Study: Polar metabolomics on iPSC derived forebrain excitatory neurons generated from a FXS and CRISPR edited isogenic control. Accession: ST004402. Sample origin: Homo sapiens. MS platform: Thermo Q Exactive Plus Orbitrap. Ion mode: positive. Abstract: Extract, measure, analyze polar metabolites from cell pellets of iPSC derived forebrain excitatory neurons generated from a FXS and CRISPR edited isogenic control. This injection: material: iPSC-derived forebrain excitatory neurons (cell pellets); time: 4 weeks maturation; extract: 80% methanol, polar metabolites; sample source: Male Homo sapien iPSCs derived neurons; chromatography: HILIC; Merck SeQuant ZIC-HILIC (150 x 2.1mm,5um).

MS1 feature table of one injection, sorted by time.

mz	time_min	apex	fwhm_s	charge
140.070	11.55	4.9e4	6	-
124.938	11.55	3.3e4	52	-
265.139	11.55	2.7e4	25	-
209.154	11.55	2.3e4	20	-
180.138	11.55	2.2e4	12	-
260.011	11.55	2.1e4	22	-
183.975	11.57	4.9e4	89	-
332.884	11.57	3.7e4	42	-
163.098	11.57	2.9e4	29	-
183.169	11.57	2.4e4	9	-
204.008	11.57	2.2e4	28	-
137.984	11.57	2.2e4	6	-
128.144	11.57	2.1e4	25	-
278.202	11.57	2.0e4	10	-
160.116	11.57	2.0e4	12	-
379.916	11.59	8.9e4	73	-
240.925	11.59	4.0e4	74	-
158.118	11.59	3.7e4	93	-
147.065	11.59	3.2e4	99	-
237.955	11.59	2.9e4	68	-
104.111	11.59	2.9e4	10	-
360.883	11.59	2.6e4	22	-
500.817	11.59	2.4e4	33	-
238.144	11.59	2.3e4	19	-
126.103	11.59	1.9e4	15	-
114.092	11.62	4.3e5	66	-
244.896	11.62	3.2e4	80	-
232.170	11.62	3.0e4	58	-
314.269	11.62	2.1e4	13	-
259.169	11.62	1.9e4	13	-
354.867	11.64	6.6e4	65	-
81.070	11.64	2.4e4	76	-
171.157	11.64	2.2e4	16	-
190.134	11.64	2.0e4	15	-
229.235	11.64	2.0e4	7	-
137.107	11.64	1.9e4	22	-
242.175	11.67	2.8e4	105	-
496.807	11.67	2.7e4	22	-
167.013	11.67	2.4e4	20	-
382.865	11.69	8.2e4	83	-
